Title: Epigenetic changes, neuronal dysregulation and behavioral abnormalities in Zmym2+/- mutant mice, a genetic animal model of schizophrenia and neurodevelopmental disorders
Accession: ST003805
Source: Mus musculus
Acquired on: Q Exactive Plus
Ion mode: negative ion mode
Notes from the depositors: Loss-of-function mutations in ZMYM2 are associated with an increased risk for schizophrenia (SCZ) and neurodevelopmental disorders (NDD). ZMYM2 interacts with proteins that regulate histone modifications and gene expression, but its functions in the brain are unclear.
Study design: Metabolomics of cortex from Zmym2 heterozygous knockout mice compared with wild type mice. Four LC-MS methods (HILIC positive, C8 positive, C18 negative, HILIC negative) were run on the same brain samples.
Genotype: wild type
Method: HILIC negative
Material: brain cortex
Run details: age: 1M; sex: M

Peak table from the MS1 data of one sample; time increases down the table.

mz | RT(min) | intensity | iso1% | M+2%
123.992 | 6.37 | 3.0e5 | - | -
173.009 | 6.38 | 1.1e6 | - | -
241.060 | 6.38 | 2.0e5 | - | -
243.160 | 6.38 | 1.5e5 | - | -
155.947 | 6.39 | 6.7e5 | - | -
156.944 | 6.39 | 4.3e5 | - | -
511.328 | 6.39 | 1.5e5 | - | -
78.959 | 6.39 | 4.7e5 | - | -
140.012 | 6.40 | 5.0e5 | - | -
123.992 | 6.40 | 2.8e5 | - | -
97.988 | 6.40 | 1.5e5 | - | -
73.030 | 6.41 | 2.8e5 | - | -
88.040 | 6.42 | 1.2e6 | - | -
94.981 | 6.42 | 1.1e6 | - | -
139.015 | 6.42 | 1.3e6 | - | -
203.068 | 6.42 | 2.2e5 | 7 | -
117.019 | 6.42 | 1.5e5 | - | -
76.970 | 6.43 | 1.3e6 | - | -
202.072 | 6.43 | 1.4e5 | - | -
112.040 | 6.45 | 7.1e5 | - | -
73.030 | 6.45 | 3.1e5 | - | -
205.072 | 6.45 | 2.2e5 | 11 | -
143.072 | 6.45 | 1.2e5 | - | -
96.993 | 6.46 | 2.6e5 | - | -
98.972 | 6.46 | 1.3e5 | - | -
259.018 | 6.46 | 1.2e5 | - | -
222.015 | 6.46 | 2.8e5 | - | -
146.046 | 6.46 | 1.5e5 | - | -
139.015 | 6.46 | 1.3e6 | - | -
131.055 | 6.46 | 8.0e5 | - | -
102.056 | 6.46 | 3.4e5 | - | -
96.976 | 6.46 | 2.5e5 | - | -
128.035 | 6.47 | 1.2e6 | 6 | -
124.999 | 6.47 | 2.6e5 | - | -
295.967 | 6.47 | 1.7e5 | - | -
233.078 | 6.47 | 1.1e5 | - | -
144.067 | 6.47 | 8.3e5 | 7 | -
170.046 | 6.47 | 7.0e5 | 9 | -
73.029 | 6.47 | 3.1e5 | - | -
231.062 | 6.47 | 3.0e5 | 11 | -
318.987 | 6.47 | 2.5e5 | - | -
215.129 | 6.47 | 1.3e5 | - | -
116.035 | 6.47 | 1.2e5 | - | -
71.014 | 6.48 | 1.4e6 | - | -
217.989 | 6.48 | 1.2e6 | - | -
303.013 | 6.48 | 2.3e5 | - | -
163.986 | 6.48 | 2.0e5 | - | -
261.073 | 6.48 | 1.6e5 | - | -
96.993 | 6.49 | 6.1e5 | - | -
142.016 | 6.49 | 1.1e5 | - | -
132.030 | 6.50 | 1.2e6 | - | -
130.046 | 6.50 | 2.6e5 | - | -
237.989 | 6.50 | 1.7e5 | - | -
174.053 | 6.50 | 2.4e5 | - | -
101.024 | 6.51 | 2.2e5 | - | -
94.981 | 6.51 | 9.1e5 | - | -
96.993 | 6.52 | 1.0e6 | - | -
130.045 | 6.52 | 3.8e5 | - | -
187.098 | 6.53 | 4.8e5 | - | -
201.114 | 6.53 | 1.6e5 | - | -
70.030 | 6.53 | 7.3e5 | - | -
130.066 | 6.54 | 1.2e5 | - | -
353.016 | 6.54 | 1.2e5 | - | -
73.134 | 6.54 | 1.1e5 | - | -
337.042 | 6.54 | 2.0e5 | - | -
173.082 | 6.54 | 1.7e5 | - | -
189.052 | 6.54 | 1.3e5 | - | -
84.045 | 6.54 | 1.1e5 | - | -
196.023 | 6.55 | 6.2e5 | - | -
88.038 | 6.55 | 3.3e5 | - | -
211.997 | 6.56 | 5.4e5 | - | -
175.038 | 6.57 | 1.2e6 | - | -
446.983 | 6.57 | 1.7e5 | - | -
73.134 | 6.57 | 1.5e5 | - | -
387.045 | 6.57 | 1.4e6 | - | -
174.262 | 6.57 | 1.0e6 | - | -
371.071 | 6.58 | 1.4e6 | - | -
99.045 | 6.58 | 7.1e5 | - | -
72.009 | 6.58 | 5.2e5 | - | -
174.266 | 6.58 | 5.0e5 | - | -
409.027 | 6.58 | 2.6e5 | - | -
173.484 | 6.58 | 1.9e5 | - | -
462.957 | 6.58 | 1.5e5 | - | -
131.048 | 6.59 | 3.3e5 | - | -
272.009 | 6.59 | 1.9e5 | - | -
425.001 | 6.59 | 3.4e5 | - | -
145.051 | 6.59 | 3.1e5 | - | -
89.037 | 6.59 | 2.0e5 | - | -
86.025 | 6.59 | 1.5e5 | - | -
132.055 | 6.59 | 5.9e5 | - | -
73.135 | 6.59 | 1.3e5 | - | -
159.066 | 6.59 | 1.2e5 | - | -
70.030 | 6.60 | 1.1e6 | - | -
388.049 | 6.60 | 2.2e5 | - | -
372.075 | 6.60 | 1.7e5 | - | -
129.019 | 6.61 | 6.1e5 | - | -
177.048 | 6.61 | 2.7e5 | - | -
462.957 | 6.61 | 1.5e5 | - | -
130.087 | 6.61 | 2.2e5 | - | -
613.142 | 6.61 | 2.0e5 | - | -
173.046 | 6.62 | 1.1e5 | - | -
294.000 | 6.62 | 2.3e5 | - | -
133.014 | 6.62 | 9.3e5 | - | -
73.029 | 6.62 | 5.4e5 | - | -
189.077 | 6.62 | 1.4e5 | - | -
175.061 | 6.62 | 1.2e5 | - | -
76.970 | 6.63 | 1.1e6 | - | -
117.019 | 6.63 | 1.0e6 | - | -
309.974 | 6.63 | 3.0e5 | - | -
259.018 | 6.63 | 1.2e5 | - | -
101.024 | 6.63 | 5.1e5 | - | -
293.176 | 6.63 | 1.5e5 | - | -
390.255 | 6.63 | 1.4e5 | - | -
168.963 | 6.63 | 1.3e5 | - | -
408.285 | 6.63 | 1.1e5 | - | -
131.035 | 6.64 | 6.3e5 | - | -
99.009 | 6.64 | 1.9e5 | - | -
142.051 | 6.64 | 1.2e5 | - | -
103.040 | 6.64 | 6.8e5 | - | -
186.041 | 6.64 | 2.3e5 | - | -
122.976 | 6.64 | 1.9e5 | - | -
434.300 | 6.64 | 1.3e5 | - | -
131.035 | 6.66 | 7.6e5 | 7 | -
101.024 | 6.66 | 6.8e5 | 6 | -
87.045 | 6.66 | 5.2e5 | - | -
103.040 | 6.66 | 7.5e5 | 6 | -
85.030 | 6.66 | 7.3e5 | 5 | -
173.009 | 6.66 | 6.9e5 | - | -
99.009 | 6.66 | 5.1e5 | - | -
142.999 | 6.66 | 2.0e5 | - | -
177.040 | 6.66 | 2.0e5 | - | -
193.054 | 6.66 | 1.1e5 | - | -
122.976 | 6.67 | 3.3e5 | - | -
124.999 | 6.67 | 2.5e5 | - | -
116.035 | 6.67 | 1.2e5 | - | -
94.981 | 6.67 | 1.3e6 | - | -
76.970 | 6.67 | 1.3e6 | - | -
71.014 | 6.67 | 1.2e6 | - | -
96.976 | 6.67 | 2.1e5 | - | -
183.024 | 6.67 | 1.6e5 | - | -
141.017 | 6.68 | 1.2e6 | - | -
97.988 | 6.68 | 1.3e5 | - | -
139.015 | 6.68 | 1.3e6 | - | -
75.009 | 6.68 | 1.8e5 | - | -
94.981 | 6.69 | 1.1e6 | - | -
72.993 | 6.69 | 6.1e5 | - | -
133.009 | 6.69 | 2.1e5 | - | -
139.015 | 6.70 | 1.2e6 | - | -
123.992 | 6.70 | 2.8e5 | - | -
118.023 | 6.70 | 2.4e5 | - | -
155.010 | 6.70 | 1.5e5 | - | -
132.866 | 6.70 | 1.3e5 | - | -
99.009 | 6.70 | 6.8e5 | 5 | -
75.009 | 6.70 | 2.5e5 | - | -
124.999 | 6.71 | 2.5e5 | - | -
136.033 | 6.71 | 1.3e5 | - | -
210.992 | 6.71 | 1.3e5 | - | -
127.077 | 6.71 | 1.1e5 | - | -
98.972 | 6.71 | 1.3e5 | - | -
244.971 | 6.72 | 1.6e5 | - | -
133.009 | 6.73 | 4.9e5 | - | -
172.986 | 6.73 | 4.7e5 | - | -
76.970 | 6.74 | 1.0e6 | - | -
130.087 | 6.75 | 2.1e5 | - | -
606.075 | 6.75 | 4.1e5 | - | -
449.292 | 6.75 | 1.2e5 | - | -
254.961 | 6.75 | 1.1e5 | - | -
268.947 | 6.78 | 1.9e5 | - | -
170.970 | 6.78 | 2.5e5 | - | -
78.959 | 6.79 | 3.5e5 | - | -
87.009 | 6.79 | 3.1e5 | - | -
157.014 | 6.80 | 1.6e5 | - | -
147.030 | 6.82 | 8.1e5 | 6 | -
124.999 | 6.82 | 2.6e5 | - | -
72.993 | 6.83 | 8.6e5 | - | -
300.049 | 6.83 | 5.4e5 | 12 | -
122.976 | 6.83 | 3.3e5 | - | -
139.015 | 6.83 | 1.1e6 | - | -
96.976 | 6.83 | 2.3e5 | - | -
99.009 | 6.84 | 1.8e5 | - | -
157.014 | 6.84 | 1.8e5 | - | -
142.999 | 6.86 | 2.0e5 | - | -
94.981 | 6.86 | 1.1e6 | - | -
76.970 | 6.86 | 1.1e6 | - | -
96.976 | 6.86 | 2.1e5 | - | -
173.009 | 6.87 | 6.9e5 | - | -
117.019 | 6.87 | 5.1e5 | - | -
122.976 | 6.87 | 4.4e5 | - | -
78.959 | 6.87 | 2.5e5 | - | -
168.963 | 6.87 | 1.3e5 | - | -
124.999 | 6.89 | 2.4e5 | - | -
97.988 | 6.89 | 1.1e5 | - | -
141.017 | 6.89 | 1.1e6 | - | -
117.019 | 6.89 | 4.8e5 | 6 | -
122.976 | 6.89 | 4.5e5 | 2 | -
73.030 | 6.90 | 6.5e5 | 4 | -
123.992 | 6.90 | 2.6e5 | - | -
87.045 | 6.91 | 2.7e5 | 5 | -
130.087 | 6.91 | 1.8e5 | - | -
122.976 | 6.92 | 4.3e5 | - | -
76.970 | 6.93 | 1.2e6 | - | -
103.004 | 6.93 | 4.3e5 | - | -
124.999 | 6.93 | 2.2e5 | - | -
94.981 | 6.93 | 1.3e6 | - | -
73.030 | 6.93 | 8.0e5 | - | -
117.019 | 6.94 | 4.6e5 | - | -
94.981 | 6.94 | 1.1e6 | - | -
73.030 | 6.96 | 7.0e5 | - | -
117.019 | 6.97 | 4.7e5 | - | -
138.971 | 6.97 | 1.4e5 | - | -
122.976 | 6.97 | 4.3e5 | - | -
97.988 | 6.97 | 1.1e5 | - | -
425.081 | 6.98 | 2.8e5 | 15 | -
76.970 | 6.99 | 1.2e6 | - | -
96.970 | 6.99 | 1.5e5 | - | -
122.976 | 7.00 | 4.4e5 | - | -
98.972 | 7.00 | 1.2e5 | - | -
96.976 | 7.01 | 2.3e5 | - | -
124.999 | 7.01 | 2.3e5 | - | -
133.014 | 7.01 | 9.0e5 | - | -
76.970 | 7.03 | 1.1e6 | - | -
96.970 | 7.03 | 5.1e5 | - | -
78.959 | 7.03 | 2.7e5 | - | -
117.019 | 7.04 | 3.8e5 | - | -
157.994 | 7.04 | 1.4e5 | - | -
173.958 | 7.04 | 7.6e5 | - | -
139.015 | 7.05 | 1.1e6 | - | -
122.976 | 7.05 | 5.1e5 | 3 | -
73.030 | 7.05 | 4.6e5 | - | -
158.989 | 7.05 | 2.3e5 | 8 | -
119.017 | 7.05 | 1.5e5 | - | -
105.019 | 7.05 | 1.6e5 | - | -
293.176 | 7.05 | 1.5e5 | - | -
114.980 | 7.05 | 1.3e5 | - | -
76.970 | 7.07 | 1.1e6 | - | -
127.077 | 7.07 | 2.5e5 | - | -
78.959 | 7.08 | 5.2e5 | - | -
73.030 | 7.08 | 4.2e5 | - | -
231.028 | 7.08 | 1.5e5 | - | -
124.999 | 7.08 | 2.4e5 | - | -
139.015 | 7.09 | 9.9e5 | - | -
229.012 | 7.09 | 8.0e5 | 6 | 2
78.959 | 7.09 | 6.1e5 | - | -
123.992 | 7.09 | 2.4e5 | - | -
133.014 | 7.11 | 6.0e5 | - | -
139.015 | 7.12 | 9.7e5 | - | -
78.959 | 7.12 | 8.0e5 | - | -
76.970 | 7.12 | 1.2e6 | - | -
94.981 | 7.12 | 1.2e6 | - | -
300.049 | 7.12 | 3.9e5 | 10 | 3
171.007 | 7.12 | 2.8e5 | - | -
73.030 | 7.12 | 4.2e5 | - | -
127.077 | 7.13 | 6.7e5 | - | -
122.976 | 7.13 | 5.0e5 | - | -
96.960 | 7.13 | 3.9e5 | - | -
319.044 | 7.13 | 2.9e5 | 12 | -
142.999 | 7.13 | 2.6e5 | - | -
171.067 | 7.13 | 7.1e5 | 9 | -
275.089 | 7.13 | 1.7e5 | 12 | -
78.959 | 7.14 | 1.3e6 | - | -
101.024 | 7.15 | 2.4e5 | - | -
122.976 | 7.15 | 4.9e5 | - | -
96.960 | 7.16 | 1.0e6 | - | -
206.947 | 7.16 | 1.7e5 | - | -
76.970 | 7.16 | 1.1e6 | - | -
139.015 | 7.16 | 9.8e5 | - | -
173.009 | 7.16 | 6.8e5 | - | -
88.988 | 7.16 | 3.1e5 | - | -
289.033 | 7.17 | 7.1e5 | - | -
168.991 | 7.17 | 2.5e5 | - | -
94.981 | 7.18 | 1.1e6 | - | -
139.015 | 7.18 | 9.7e5 | - | -
211.002 | 7.19 | 1.4e5 | - | -
73.030 | 7.20 | 3.9e5 | - | -
139.015 | 7.20 | 9.1e5 | - | -
98.956 | 7.20 | 1.6e5 | - | -
232.893 | 7.20 | 1.3e5 | - | -
73.030 | 7.21 | 3.9e5 | - | -
344.896 | 7.21 | 1.1e5 | - | -
133.014 | 7.22 | 7.5e5 | - | -
266.940 | 7.22 | 1.1e5 | - | -
130.999 | 7.22 | 1.3e5 | - | -
98.956 | 7.23 | 1.6e5 | - | -
180.982 | 7.23 | 1.2e5 | - | -
130.087 | 7.23 | 1.8e5 | - | -
94.981 | 7.24 | 1.1e6 | - | -
188.963 | 7.24 | 6.0e5 | - | -
208.963 | 7.24 | 2.7e5 | - | -
87.009 | 7.24 | 1.7e5 | - | -
121.030 | 7.25 | 2.3e5 | - | -
130.999 | 7.25 | 1.2e5 | - | -
236.958 | 7.25 | 1.7e5 | - | -
139.015 | 7.26 | 9.9e5 | - | -
199.002 | 7.26 | 7.1e5 | 6 | -
173.009 | 7.26 | 6.7e5 | - | -
122.976 | 7.26 | 5.0e5 | - | -
73.030 | 7.26 | 4.0e5 | - | -
138.980 | 7.26 | 3.1e5 | - | -
176.936 | 7.26 | 2.5e5 | - | -
94.981 | 7.27 | 1.1e6 | - | -
124.999 | 7.27 | 2.0e5 | - | -
357.000 | 7.28 | 1.2e5 | - | -
123.992 | 7.28 | 1.9e5 | - | -
76.970 | 7.28 | 1.1e6 | - | -
124.999 | 7.29 | 1.9e5 | - | -
96.976 | 7.29 | 1.8e5 | - | -
130.087 | 7.30 | 1.7e5 | - | -
122.976 | 7.30 | 4.7e5 | 4 | -
96.976 | 7.31 | 2.2e5 | - | -
76.970 | 7.32 | 1.3e6 | - | -
94.981 | 7.32 | 1.3e6 | - | -
94.981 | 7.33 | 1.2e6 | - | -
122.976 | 7.34 | 5.2e5 | - | -
133.014 | 7.34 | 3.2e5 | - | -
96.976 | 7.34 | 2.1e5 | - | -
73.029 | 7.35 | 3.8e5 | - | -
139.015 | 7.36 | 9.2e5 | - | -
99.009 | 7.36 | 1.4e5 | - | -
76.970 | 7.37 | 1.2e6 | - | -
78.959 | 7.37 | 5.2e5 | - | -
73.030 | 7.38 | 3.9e5 | - | -
122.976 | 7.39 | 4.8e5 | - | -
96.976 | 7.40 | 2.0e5 | - | -
270.935 | 7.40 | 4.6e5 | - | -
330.902 | 7.41 | 1.1e5 | - | -
139.015 | 7.42 | 9.4e5 | - | -
122.976 | 7.42 | 5.5e5 | - | -
78.959 | 7.42 | 3.8e5 | - | -
73.030 | 7.42 | 3.5e5 | - | -
115.004 | 7.42 | 3.3e5 | - | -
124.999 | 7.42 | 2.0e5 | 11 | -
96.960 | 7.43 | 2.3e5 | - | -
73.030 | 7.44 | 3.6e5 | - | -
94.981 | 7.44 | 1.2e6 | - | -
76.970 | 7.44 | 1.2e6 | - | -
130.087 | 7.46 | 1.8e5 | - | -
96.970 | 7.46 | 3.3e5 | - | -
122.033 | 7.47 | 1.5e5 | 10 | -
139.015 | 7.47 | 8.2e5 | - | -
123.991 | 7.47 | 1.7e5 | - | -
122.976 | 7.47 | 4.5e5 | - | -
94.981 | 7.48 | 1.2e6 | - | -
96.976 | 7.49 | 2.3e5 | - | -
346.056 | 7.50 | 2.6e5 | - | -
96.960 | 7.50 | 1.9e5 | - | -
96.970 | 7.50 | 3.7e5 | - | -
130.087 | 7.50 | 1.8e5 | - | -
122.976 | 7.51 | 4.8e5 | - | -
78.959 | 7.51 | 3.7e5 | - | -
124.999 | 7.51 | 2.0e5 | - | -
94.981 | 7.51 | 1.2e6 | - | -
96.960 | 7.51 | 1.7e5 | - | -
139.015 | 7.52 | 8.5e5 | - | -
96.970 | 7.52 | 4.0e5 | - | -
135.045 | 7.53 | 1.3e5 | - | -
96.960 | 7.54 | 1.7e5 | - | -
78.959 | 7.55 | 3.4e5 | - | -
73.030 | 7.56 | 3.5e5 | - | -
94.981 | 7.57 | 1.1e6 | - | -
123.992 | 7.57 | 1.9e5 | - | -
124.999 | 7.57 | 1.9e5 | 7 | -
96.960 | 7.57 | 1.6e5 | - | -
130.087 | 7.57 | 1.6e5 | - | -
78.959 | 7.58 | 3.7e5 | - | -
139.015 | 7.58 | 8.5e5 | - | -
94.981 | 7.59 | 1.3e6 | - | -
96.976 | 7.59 | 2.3e5 | - | -
123.991 | 7.59 | 1.9e5 | - | -
139.015 | 7.60 | 7.9e5 | - | -
94.981 | 7.61 | 1.2e6 | - | -
130.087 | 7.61 | 1.5e5 | - | -
123.992 | 7.61 | 1.7e5 | - | -
122.976 | 7.62 | 5.0e5 | - | -
78.959 | 7.63 | 3.6e5 | - | -
96.960 | 7.63 | 1.5e5 | - | -
96.976 | 7.65 | 2.2e5 | - | -
611.147 | 7.66 | 4.1e5 | 27 | -
122.976 | 7.67 | 4.4e5 | - | -
73.030 | 7.67 | 3.4e5 | - | -
649.103 | 7.67 | 1.1e5 | 24 | 17
173.958 | 7.67 | 9.6e5 | - | -
78.959 | 7.67 | 3.9e5 | - | -
305.069 | 7.67 | 3.4e5 | 24 | -
133.014 | 7.67 | 1.9e5 | - | -
139.015 | 7.68 | 8.1e5 | - | -
96.960 | 7.68 | 1.5e5 | - | -
122.976 | 7.70 | 4.9e5 | - | -
73.030 | 7.70 | 3.3e5 | - | -
94.981 | 7.71 | 1.2e6 | - | -
123.992 | 7.71 | 1.9e5 | - | -
96.976 | 7.71 | 2.0e5 | - | -
96.960 | 7.71 | 1.4e5 | - | -
139.015 | 7.72 | 7.9e5 | - | -
124.999 | 7.72 | 1.7e5 | - | -
94.981 | 7.73 | 1.3e6 | - | -
76.970 | 7.73 | 1.3e6 | - | -
130.087 | 7.74 | 1.8e5 | - | -
122.976 | 7.74 | 4.8e5 | - | -
117.019 | 7.75 | 2.3e5 | - | -
122.976 | 7.75 | 5.9e5 | - | -
